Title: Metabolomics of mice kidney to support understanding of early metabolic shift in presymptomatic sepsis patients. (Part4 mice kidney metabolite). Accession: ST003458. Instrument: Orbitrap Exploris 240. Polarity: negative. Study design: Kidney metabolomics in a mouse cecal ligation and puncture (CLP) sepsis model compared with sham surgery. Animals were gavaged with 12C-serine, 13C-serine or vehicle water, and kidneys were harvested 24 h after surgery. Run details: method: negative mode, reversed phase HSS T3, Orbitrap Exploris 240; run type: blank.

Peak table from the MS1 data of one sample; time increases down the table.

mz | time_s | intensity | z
210.867 | 857 | 2.8e4 | -
236.920 | 857 | 2.6e4 | -
251.852 | 857 | 4.2e4 | -
340.203 | 857 | 3.5e4 | -
99.962 | 857 | 3.4e4 | -
672.779 | 857 | 3.4e4 | -
210.916 | 857 | 3.2e4 | -
392.869 | 857 | 3.0e4 | -
606.788 | 857 | 2.7e4 | -
342.825 | 858 | 3.2e4 | -
619.766 | 858 | 3.0e4 | -
116.907 | 858 | 2.6e4 | -
160.893 | 858 | 2.5e4 | -
550.799 | 859 | 3.4e4 | -
644.850 | 859 | 4.9e4 | -
328.891 | 859 | 3.2e4 | -
468.816 | 860 | 4.0e4 | -
102.942 | 860 | 3.7e4 | -
147.935 | 860 | 3.4e4 | -
151.884 | 860 | 3.3e4 | -
211.925 | 860 | 2.8e4 | -
223.901 | 861 | 1.1e5 | -
350.858 | 861 | 4.2e4 | -
193.839 | 861 | 3.9e4 | -
232.840 | 861 | 3.3e4 | -
503.155 | 861 | 3.1e4 | -
679.705 | 861 | 3.0e4 | -
218.861 | 861 | 2.5e4 | -
519.778 | 861 | 3.7e4 | -
218.868 | 861 | 3.3e4 | -
330.899 | 861 | 3.2e4 | -
266.919 | 861 | 3.1e4 | -
157.863 | 861 | 2.7e4 | -
195.855 | 862 | 4.2e4 | -
263.866 | 862 | 3.9e4 | -
191.843 | 862 | 3.8e4 | -
168.836 | 862 | 3.6e4 | -
171.932 | 862 | 3.5e4 | -
418.846 | 862 | 3.3e4 | -
669.750 | 862 | 2.9e4 | -
